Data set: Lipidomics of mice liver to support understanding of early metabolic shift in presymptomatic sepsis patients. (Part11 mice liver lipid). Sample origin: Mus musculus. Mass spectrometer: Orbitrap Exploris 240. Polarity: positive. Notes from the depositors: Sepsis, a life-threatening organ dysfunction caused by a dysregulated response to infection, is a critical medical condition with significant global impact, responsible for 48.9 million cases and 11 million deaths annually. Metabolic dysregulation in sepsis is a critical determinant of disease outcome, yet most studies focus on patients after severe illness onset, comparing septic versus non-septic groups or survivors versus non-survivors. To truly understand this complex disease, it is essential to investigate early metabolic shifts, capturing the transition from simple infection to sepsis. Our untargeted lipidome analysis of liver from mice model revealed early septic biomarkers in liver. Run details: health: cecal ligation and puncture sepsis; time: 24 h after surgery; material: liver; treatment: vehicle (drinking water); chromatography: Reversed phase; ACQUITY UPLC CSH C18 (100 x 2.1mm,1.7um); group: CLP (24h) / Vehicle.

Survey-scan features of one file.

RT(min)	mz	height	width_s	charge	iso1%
13.33	717.542	7.6e5	3	-	-
13.33	749.553	6.2e5	5	-	-
13.33	751.556	6.2e5	7	-	-
13.33	814.483	5.9e5	7	-	-
13.33	756.226	5.9e5	6	-	-
13.33	814.596	5.9e5	10	-	-
13.33	787.245	5.8e5	8	-	-
13.33	804.927	5.8e5	7	-	-
13.33	779.242	5.7e5	6	-	-
13.33	796.808	5.5e5	5	-	-
13.33	950.704	5.3e5	6	-	-
13.33	823.229	5.0e5	6	-	-
13.33	762.563	4.9e5	7	2	69
13.33	808.039	4.8e5	5	-	-
13.33	796.919	4.7e5	6	-	-
13.33	843.246	4.3e5	3	-	-
13.33	962.316	4.3e5	6	-	-
13.33	754.670	4.2e5	6	-	-
13.33	962.515	4.2e5	5	-	-
13.33	797.030	4.1e5	4	-	-
13.33	744.993	3.9e5	7	-	-
13.33	757.892	3.9e5	5	-	-
13.33	795.474	3.8e5	5	-	-
13.33	765.901	3.8e5	8	-	-
13.33	795.839	3.6e5	6	-	-
13.33	855.631	2.8e5	6	-	-
13.33	785.753	2.7e5	4	-	-
13.34	690.604	1.4e6	5	1	50
13.34	798.477	5.7e5	6	-	-
13.34	762.673	4.9e5	4	-	-
13.34	1198.636	4.5e5	5	-	-
13.34	843.121	4.1e5	8	-	-
13.34	837.284	3.1e5	3	3	159
13.34	747.059	2.3e5	6	-	-
13.35	691.528	2.0e6	4	1	57
13.35	707.500	1.1e6	4	-	-
13.35	714.603	6.7e5	3	-	-
13.35	605.585	5.8e5	3	-	-
13.35	775.573	5.5e5	8	-	-
13.35	824.610	5.0e5	11	1	59
13.35	611.544	5.0e5	4	-	-
13.35	814.941	4.8e5	5	-	-
13.35	798.258	4.5e5	10	-	-
13.35	1227.408	4.4e5	4	-	-
13.35	824.861	4.3e5	5	-	-
13.35	1212.897	4.3e5	3	-	-
13.35	974.126	4.2e5	5	-	-
13.35	626.514	4.1e5	3	-	-
13.35	816.156	4.1e5	3	-	-
13.35	973.721	3.9e5	8	-	-
13.35	790.247	3.6e5	6	-	-
13.35	985.332	3.5e5	5	-	-
13.36	565.567	9.5e5	8	1	39
13.36	824.276	8.1e5	3	-	-
13.36	908.238	6.8e5	3	1	86
13.36	985.731	5.9e5	4	-	-
13.36	817.482	5.4e5	3	-	-
13.36	798.366	5.3e5	5	-	-
13.36	770.789	4.3e5	4	-	-
13.36	782.130	4.3e5	7	-	-
13.36	791.585	4.0e5	6	-	-
13.36	749.663	4.0e5	5	-	-
13.36	598.541	4.0e5	3	-	-
13.36	822.495	3.3e5	5	-	-
13.36	610.625	3.2e5	8	-	-
13.36	1213.398	2.2e5	8	-	-
13.37	568.566	1.3e6	4	1	42
13.37	638.656	8.8e5	7	1	54
13.37	603.496	8.2e5	4	1	32
13.37	973.923	5.3e5	6	-	-
13.37	590.549	5.2e5	4	-	-
13.37	997.341	5.0e5	5	-	-
13.37	985.531	4.7e5	5	-	-
13.37	1008.951	3.7e5	7	-	-
13.37	997.543	3.1e5	6	-	-
13.37	733.547	3.1e5	5	-	-
13.37	619.470	2.7e5	3	-	-
13.37	1163.285	2.6e5	6	-	-
13.37	1227.158	2.3e5	5	2	143
13.37	587.549	2.1e5	6	-	-
13.38	1100.266	1.6e6	5	1	109
13.38	802.632	1.1e6	6	1	49
13.38	746.554	6.3e5	8	-	-
13.38	834.115	5.8e5	9	-	-
13.38	772.583	4.7e5	3	-	-
13.38	1086.251	4.6e5	4	-	-
13.38	1008.749	4.5e5	6	-	-
13.38	648.557	3.1e5	3	-	-
13.38	1067.793	2.7e5	4	-	-
13.38	1067.131	2.5e5	3	-	-
13.38	1009.353	2.3e5	6	-	-
13.38	725.831	2.3e5	5	-	-
13.40	1135.254	1.6e6	6	1	104
13.40	1191.317	9.8e5	5	1	92
13.40	1072.234	7.6e5	6	1	105
13.40	1190.316	7.6e5	6	-	-
13.40	1138.251	6.0e5	6	-	-
13.40	1051.155	4.7e5	5	-	-
13.40	1241.917	4.4e5	4	-	-
13.40	778.580	4.3e5	5	-	-
13.40	1050.151	4.0e5	5	-	-
13.40	1020.759	3.9e5	7	-	-
13.40	833.615	3.6e5	8	3	107
13.40	368.425	3.5e5	22	-	-
13.40	748.622	3.5e5	5	-	-
13.40	653.511	3.4e5	3	-	-
13.40	843.795	3.2e5	3	-	-
13.40	904.673	3.2e5	4	-	-
13.40	1164.283	3.2e5	5	-	-
13.40	1271.187	3.1e5	5	-	-
13.40	1065.132	2.7e5	3	-	-
13.40	853.303	2.7e5	6	3	159
13.40	1256.678	2.4e5	6	-	-
13.40	350.892	2.1e5	11	-	-
13.40	1254.282	1.9e5	10	-	-
13.40	1285.952	1.7e5	6	-	-
13.41	804.592	1.1e6	4	1	45
13.41	780.591	6.2e5	3	1	75
13.41	1087.251	5.2e5	5	1	85
13.41	1031.967	4.7e5	3	-	-
13.41	1032.167	3.5e5	7	-	-
13.41	1049.156	3.3e5	4	-	-
13.41	614.551	3.1e5	3	-	-
13.41	1031.765	2.9e5	4	-	-
13.41	1020.157	2.7e5	4	-	-
13.41	1198.216	2.7e5	8	-	-
13.41	1285.448	2.5e5	5	-	-
13.41	742.414	2.3e5	5	-	-
13.41	1256.930	2.2e5	5	-	-
13.41	523.451	1.9e5	3	-	-
13.41	916.083	1.7e5	4	-	-
13.42	744.206	9.7e5	4	1	69
13.42	862.973	4.4e5	2	3	85
13.42	1043.573	4.0e5	4	-	-
13.42	742.271	3.5e5	3	-	-
13.42	1270.939	3.5e5	4	-	-
13.42	1032.366	3.1e5	4	-	-
13.42	750.708	2.7e5	3	-	-
13.42	1285.699	2.3e5	6	-	-
13.42	1299.959	2.3e5	5	2	84
13.42	1140.844	2.2e5	3	-	-
13.42	872.818	2.2e5	5	-	-
13.43	924.270	9.5e5	4	-	-
13.43	925.271	9.4e5	4	1	72
13.43	1043.774	4.0e5	5	-	-
13.43	1055.383	3.8e5	6	-	-
13.43	767.288	3.5e5	5	-	-
13.43	1253.282	3.1e5	15	-	-
13.43	1043.371	2.9e5	4	-	-
13.43	1043.976	2.5e5	6	-	-
13.43	888.728	2.1e5	5	-	-
13.43	872.647	2.0e5	6	-	-
13.44	1055.183	3.8e5	4	-	-
13.44	649.517	3.3e5	3	-	-
13.44	882.657	3.0e5	3	-	-
13.44	1314.469	2.6e5	4	-	-
13.44	882.492	2.5e5	5	-	-
13.44	1055.786	2.2e5	3	-	-
13.44	1054.984	2.1e5	5	-	-
13.44	966.715	1.6e5	5	-	-
13.45	1066.790	4.5e5	5	-	-
13.45	1066.992	3.6e5	5	-	-
13.45	758.854	3.4e5	5	-	-
13.45	1078.601	3.3e5	5	-	-
13.45	1067.194	3.2e5	5	-	-
13.45	902.006	2.7e5	4	-	-
13.45	1329.231	2.3e5	5	-	-
13.45	1358.251	2.2e5	5	-	-
13.45	1066.590	2.1e5	5	-	-
13.45	891.997	2.1e5	4	-	-
13.46	901.671	3.3e5	5	-	-
13.46	759.000	2.9e5	5	-	-
13.46	901.839	2.9e5	5	-	-
13.46	1090.208	2.9e5	4	-	-
13.46	1055.584	2.6e5	5	-	-
13.46	850.269	2.4e5	6	-	-
13.46	1090.408	2.4e5	5	-	-
13.46	1078.399	2.3e5	6	-	-
13.46	1090.610	2.2e5	5	-	-
13.46	911.345	2.2e5	5	3	95
13.46	774.636	1.7e5	6	-	-
13.47	1101.616	4.3e5	3	-	-
13.47	1090.009	3.3e5	5	-	-
13.47	1113.225	3.2e5	5	-	-
13.47	848.271	2.8e5	10	-	-
13.47	921.186	2.7e5	5	-	-
13.47	1372.765	2.6e5	3	-	-
13.47	849.272	2.5e5	5	-	-
13.47	706.495	2.3e5	8	-	-
13.47	1011.250	2.0e5	3	-	-
13.47	930.691	2.0e5	5	-	-
13.47	792.165	1.9e5	5	-	-
13.47	781.581	1.9e5	5	-	-
13.47	792.021	1.8e5	3	-	-
13.47	1102.017	1.8e5	5	-	-
13.48	786.307	1.5e6	3	1	69
13.48	580.567	7.2e5	4	1	45
13.48	602.548	6.8e5	4	1	47
13.48	1101.817	3.0e5	5	-	-
13.48	882.325	2.7e5	4	-	-
13.48	1125.236	2.6e5	3	-	-
13.48	562.556	2.6e5	4	-	-
13.48	1113.826	2.6e5	4	-	-
13.48	1343.490	2.5e5	5	-	-
13.48	921.018	2.5e5	4	-	-
13.48	1079.000	2.3e5	5	-	-
13.48	653.655	2.2e5	3	-	-
13.48	220.935	2.1e5	13	-	-
13.48	563.559	2.0e5	3	-	-
13.48	702.413	1.9e5	9	-	-
13.48	868.643	1.9e5	7	-	-
13.48	792.306	1.7e5	3	-	-
13.48	767.004	1.7e5	4	-	-
13.49	1026.283	1.1e6	5	1	101
13.49	989.184	9.7e5	3	1	96
13.49	1005.166	9.1e5	4	1	78
13.49	685.436	8.1e5	25	1	52
13.49	967.211	4.8e5	4	1	71
13.49	775.436	3.8e5	5	-	-
13.49	1125.033	3.7e5	3	-	-
13.49	808.749	3.3e5	5	-	-
13.49	1113.425	2.7e5	5	-	-
13.49	930.860	2.5e5	4	-	-
13.49	1178.293	2.4e5	4	-	-
13.49	1113.627	2.0e5	3	-	-
13.49	1118.221	1.9e5	4	1	98
13.49	1101.413	1.9e5	4	-	-
13.49	1078.197	1.8e5	5	-	-
13.49	1416.295	1.7e5	3	-	-
13.50	970.209	2.9e5	3	-	-
13.50	940.367	2.5e5	3	-	-
13.50	1176.290	2.4e5	7	-	-
13.50	969.385	2.3e5	3	-	-
13.50	1136.644	2.3e5	5	-	-
13.50	1159.656	2.1e5	4	-	-
13.50	800.313	2.1e5	5	-	-
13.50	931.027	2.0e5	5	-	-
13.50	1136.440	1.8e5	3	-	-
13.51	569.433	6.9e5	7	1	34
13.51	338.342	3.7e5	28	-	-
13.51	950.206	2.8e5	4	-	-
13.51	1136.843	2.4e5	4	-	-
13.51	1159.856	2.3e5	3	-	-
13.51	1148.252	2.1e5	4	-	-
13.51	817.041	1.9e5	3	-	-
13.51	1160.260	1.9e5	3	-	-
13.51	959.713	1.7e5	3	-	-
13.53	548.504	1.9e6	7	1	39
13.53	645.486	9.7e5	5	1	46
13.53	576.535	4.7e5	8	1	34
13.53	824.653	4.5e5	5	1	45
13.53	862.287	3.2e5	3	1	82
13.53	945.200	3.1e5	3	1	81
13.53	666.604	2.8e5	5	-	-
13.53	969.732	2.8e5	8	-	-
13.53	998.292	2.6e5	3	1	87
13.53	475.415	2.3e5	6	-	-
13.53	929.222	2.0e5	3	-	-
13.53	739.053	1.9e5	5	-	-
13.53	653.590	1.9e5	4	-	-
13.53	1183.278	1.9e5	4	-	-
13.53	525.488	1.7e5	3	-	-
13.53	850.349	1.7e5	3	-	-
13.54	714.603	2.0e6	4	1	47
13.54	952.301	1.3e6	4	1	77
13.54	817.191	5.4e5	3	1	58
13.54	980.332	5.3e5	3	1	89
13.54	742.633	2.6e5	3	-	-
13.54	1194.684	2.6e5	3	-	-
13.54	579.417	2.1e5	4	-	-
13.55	728.619	9.1e5	4	1	47
13.55	614.551	7.4e5	4	1	40
13.55	288.922	6.1e5	20	-	-
13.55	523.451	5.8e5	4	1	41
13.55	740.618	4.0e5	3	1	46
13.55	541.462	3.5e5	3	-	-
13.55	730.576	1.9e5	4	-	-
13.56	712.587	1.9e6	4	1	48
13.56	733.516	1.0e6	4	1	52
13.56	563.444	7.0e5	4	1	39
13.56	586.520	5.0e5	4	-	-
13.56	908.280	3.3e5	3	1	67
13.56	1060.256	3.2e5	5	1	70
13.56	600.536	3.2e5	3	-	-
13.56	278.893	2.0e5	12	-	-
13.57	994.347	1.8e6	4	1	84
13.57	717.543	1.7e6	5	1	48
13.57	1008.352	9.4e5	3	-	-
13.57	989.246	8.0e5	3	-	-
13.57	1007.344	7.3e5	3	-	-
13.57	1005.166	6.3e5	3	-	-
13.57	889.231	3.5e5	3	-	-
13.57	537.536	2.2e5	9	-	-
13.57	226.951	1.7e5	9	-	-
13.58	1135.254	1.8e6	9	1	102
13.58	671.502	1.4e6	5	1	39
13.58	1138.252	7.8e5	10	-	-
13.58	1038.319	7.1e5	3	1	102
13.58	730.634	5.8e5	5	-	-
13.58	678.604	5.2e5	5	1	61
13.58	692.617	3.5e5	3	-	-
13.58	684.202	3.3e5	15	-	-
13.59	716.617	6.4e5	4	-	-
13.59	701.409	4.6e5	19	-	-
13.59	496.421	2.8e5	18	-	-
13.59	354.285	2.0e5	8	-	-
13.60	903.653	1.0e6	5	1	71
13.60	836.168	1.0e6	4	-	-
13.60	1113.293	9.6e5	3	-	-
13.60	1111.290	9.4e5	3	-	-
13.60	359.028	8.3e5	4	-	-
13.60	951.636	7.4e5	3	-	-
13.60	355.070	6.6e5	3	-	-
13.60	285.009	6.1e5	4	-	-
13.60	814.739	5.7e5	4	-	-
13.60	227.449	5.3e5	4	-	-
13.60	920.644	3.6e5	5	-	-
13.61	1167.255	1.8e6	4	1	79
13.61	1187.352	1.7e6	5	-	-
13.61	1148.493	1.6e6	3	-	-
13.61	1173.339	1.4e6	3	-	-
13.61	780.590	1.0e6	4	-	-
13.61	893.624	8.4e5	4	1	50
13.61	765.572	8.3e5	3	-	-
13.61	299.062	7.8e5	3	-	-
13.61	897.635	7.7e5	5	1	72
13.61	877.639	7.6e5	5	1	53
13.61	268.978	6.6e5	3	-	-
13.61	224.128	5.3e5	60	-	-
13.61	964.780	4.8e5	21	-	-
13.61	1372.362	4.7e5	5	-	-
13.61	800.654	4.4e5	5	-	-
13.61	971.643	3.1e5	3	-	-
13.61	476.307	3.0e5	6	-	-
13.61	836.625	2.8e5	7	-	-
13.61	484.384	2.8e5	20	-	-
13.61	274.274	2.7e5	29	-	-
13.62	825.624	1.6e6	3	1	60
13.62	722.528	1.6e6	60	-	-
13.62	822.659	7.0e5	3	-	-
13.62	1195.222	6.8e5	10	-	-
13.62	790.632	6.6e5	4	-	-
13.62	1197.219	6.4e5	6	-	-
13.62	1250.282	5.5e5	6	1	109
13.62	426.320	4.3e5	6	-	-
13.62	965.624	4.2e5	5	-	-
13.62	980.595	4.0e5	6	-	-
13.62	610.184	3.4e5	10	-	-
13.62	558.422	3.1e5	8	-	-
13.63	816.647	2.1e6	6	1	55
13.63	871.620	7.0e5	3	1	54
13.63	928.268	6.7e5	4	-	-
13.63	1379.161	6.6e5	2	-	-
13.63	939.608	5.8e5	2	-	-
13.63	954.301	4.8e5	2	-	-
13.63	724.535	4.3e5	7	-	-
13.63	1405.178	4.1e5	2	-	-
13.63	751.561	4.0e5	7	-	-
13.63	838.628	3.4e5	4	-	-
13.65	814.285	1.2e6	4	-	-
13.65	815.284	9.8e5	3	1	66
13.65	693.566	6.2e5	3	-	-
13.65	1164.283	5.1e5	3	-	-
13.65	659.484	4.5e5	3	-	-
13.66	1134.254	1.7e6	10	-	-
13.66	1137.252	1.3e6	10	-	-
13.66	1191.312	1.2e6	4	1	104
13.66	628.587	9.3e5	3	-	-
13.66	1162.282	3.6e5	3	-	-
13.66	660.488	3.2e5	4	-	-
13.66	569.514	2.3e5	3	-	-
13.66	721.454	2.1e5	3	-	-
13.67	723.532	8.7e5	68	-	-
13.67	684.239	7.5e5	4	1	67
13.67	651.532	4.0e5	3	-	-
13.68	719.559	5.4e5	6	1	46
13.68	1132.274	4.0e5	3	1	104
13.68	842.664	3.6e5	5	-	-
13.68	742.633	2.7e5	4	-	-
13.68	629.551	2.2e5	3	-	-
13.68	470.368	1.7e5	5	-	-
13.68	969.736	1.7e5	3	-	-
13.69	742.281	9.2e5	4	1	76
13.69	715.606	4.0e5	10	-	-
13.69	646.576	2.4e5	7	-	-
13.70	1386.194	5.7e5	5	1	119
13.70	1442.257	4.3e5	5	1	135
13.70	636.556	2.7e5	10	-	-
13.70	682.487	2.7e5	16	-	-
13.70	665.496	2.3e5	8	-	-
13.71	679.482	1.2e6	4	-	-
13.71	1228.008	7.0e5	4	1	81
13.71	747.469	5.7e5	4	1	54
13.71	675.471	5.5e5	3	-	-
13.71	936.749	2.9e5	21	-	-
13.71	582.582	2.2e5	3	-	-
13.71	626.572	2.2e5	3	-	-
13.71	753.485	2.0e5	3	-	-
13.71	760.584	1.6e5	3	-	-
13.72	1262.049	1.9e6	3	1	84
